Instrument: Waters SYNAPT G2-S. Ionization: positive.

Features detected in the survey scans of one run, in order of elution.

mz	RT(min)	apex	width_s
830.4432	14.94	3.1e3	30
846.5753	14.94	2.9e3	25
817.4224	14.94	2.9e3	26
830.7987	14.94	2.8e3	47
785.4055	14.94	2.6e3	45
830.8159	14.94	2.5e3	59
704.8830	14.94	2.5e3	59
830.1411	14.94	2.5e3	26
824.8378	14.94	2.2e3	30
846.1676	15.00	7.4e3	42
846.0709	15.00	5.9e3	42
831.0541	15.00	5.6e3	25
769.5096	15.00	5.0e3	101
768.9655	15.00	4.5e3	50
830.7479	15.00	4.4e3	25
842.2517	15.00	4.1e3	45
830.6922	15.00	3.1e3	30
817.8666	15.00	2.9e3	29
828.4146	15.00	2.6e3	47
832.6955	15.00	2.4e3	33
837.8812	15.00	2.0e3	21
829.5962	15.00	1.9e3	33
769.2353	15.07	9.7e3	55
798.4070	15.07	3.4e3	42
798.1561	15.07	3.1e3	29
849.5640	15.07	3.0e3	30
779.5163	15.07	2.4e3	38
638.7268	15.07	1.7e3	26
814.0513	15.15	7.2e3	34
814.1382	15.15	6.9e3	50
814.2311	15.15	6.2e3	29
829.0566	15.15	6.2e3	54
759.8901	15.15	5.4e3	17
813.9621	15.15	4.4e3	59
515.7659	15.15	4.0e3	29
828.9695	15.15	3.9e3	43
689.1239	15.15	3.7e3	25
813.8664	15.15	3.6e3	17
746.1348	15.15	3.4e3	21
746.7139	15.15	3.3e3	30
759.7130	15.15	3.0e3	26
746.6373	15.15	2.7e3	54
848.4539	15.15	2.3e3	33
829.2376	15.15	2.1e3	43
638.9270	15.15	1.9e3	17
828.7805	15.21	7.3e3	26
746.2957	15.21	7.3e3	26
688.9654	15.21	5.7e3	17
746.2134	15.21	5.4e3	33
814.3268	15.21	5.3e3	26
689.0443	15.21	5.3e3	22
829.0499	15.21	4.8e3	29
828.8749	15.21	4.8e3	29
759.8037	15.21	4.5e3	26
829.1461	15.21	4.3e3	21
484.7527	15.21	3.0e3	17
813.9477	15.21	2.7e3	17
689.3545	15.21	1.8e3	22
746.3757	15.29	5.8e3	29
508.7579	15.29	4.3e3	26
754.0605	15.29	3.8e3	26
746.4542	15.29	3.2e3	42
689.1918	15.29	2.8e3	26
701.5078	15.29	2.6e3	17
476.2761	15.29	2.4e3	33
759.6268	15.29	2.4e3	17
828.6819	15.29	2.1e3	29
298.1864	15.35	1.0e4	50
239.1136	15.35	1.0e4	50
363.1154	15.35	7.4e3	17
762.2207	15.35	5.8e3	38
171.1494	15.35	3.2e3	51
689.1180	15.35	3.2e3	17
188.1757	15.35	2.2e3	54
325.1593	15.35	1.9e3	20
246.1809	15.35	1.8e3	29
100.0762	15.35	1.7e3	49
297.1433	15.35	1.4e3	29
832.2373	15.43	8.0e4	25
118.0865	15.43	2.0e3	42
310.2017	15.43	1.7e3	24
381.2503	15.49	1.6e3	46
787.6170	15.63	3.2e3	25
761.6034	15.63	1.7e3	25
799.6121	15.63	1.5e3	32
831.6646	15.63	1.5e3	24
827.6486	15.69	5.3e3	22
813.6329	15.69	5.2e3	17
801.6329	15.69	5.1e3	25
839.6477	15.69	3.1e3	17
775.6160	15.69	3.0e3	29
799.6232	15.69	2.0e3	29
281.0506	15.77	1.2e4	179
841.6644	15.77	1.1e4	24
815.6479	15.77	9.7e3	29
341.0172	15.77	7.5e3	140
789.6325	15.77	5.8e3	25
808.7329	15.77	3.9e3	37
415.0357	15.77	3.4e3	226
431.0855	15.77	2.3e3	66
